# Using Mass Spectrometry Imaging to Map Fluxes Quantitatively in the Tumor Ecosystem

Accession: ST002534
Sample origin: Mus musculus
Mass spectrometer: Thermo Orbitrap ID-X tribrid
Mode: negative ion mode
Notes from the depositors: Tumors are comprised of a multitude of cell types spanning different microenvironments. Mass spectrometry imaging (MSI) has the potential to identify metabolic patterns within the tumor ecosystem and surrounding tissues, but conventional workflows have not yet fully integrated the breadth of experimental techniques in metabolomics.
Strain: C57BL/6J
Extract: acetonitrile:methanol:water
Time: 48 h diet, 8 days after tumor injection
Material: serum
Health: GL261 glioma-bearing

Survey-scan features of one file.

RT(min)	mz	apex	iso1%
14.63	255.226	4.3e3	-
14.63	121.030	3.8e3	-
14.63	407.853	3.2e3	-
14.63	472.860	2.9e3	-
14.66	175.962	4.5e3	-
14.66	157.951	3.2e3	-
14.66	395.875	2.8e3	-
14.66	417.854	2.8e3	-
14.70	94.993	1.0e5	-
14.74	86.975	1.9e4	-
14.74	175.960	1.0e4	-
14.74	80.965	6.1e3	-
14.74	308.881	3.0e3	-
14.74	171.140	2.9e3	-
14.74	216.932	2.7e3	-
14.78	156.949	1.8e4	-
14.78	68.996	3.5e3	-
14.78	269.251	3.4e3	-
14.85	156.942	6.9e3	-
14.85	317.860	5.0e3	-
14.85	312.915	4.5e3	-
14.85	342.319	3.5e3	-
14.85	297.888	3.2e3	-
14.85	95.981	2.9e3	-
14.89	91.031	2.5e4	-
14.89	196.944	2.9e3	-
14.93	74.991	3.1e3	-
14.96	90.028	3.7e4	-
15.00	279.235	8.0e3	-
15.00	157.949	6.8e3	-
15.00	372.890	3.9e3	-
15.00	649.813	2.8e3	-
15.04	549.854	7.6e3	-
15.04	560.844	6.2e3	-
15.04	255.225	4.0e3	-
15.04	670.809	3.3e3	-
15.08	342.316	4.9e3	-
15.12	156.950	2.3e4	-
15.12	462.861	3.3e3	-
15.12	327.843	2.7e3	-
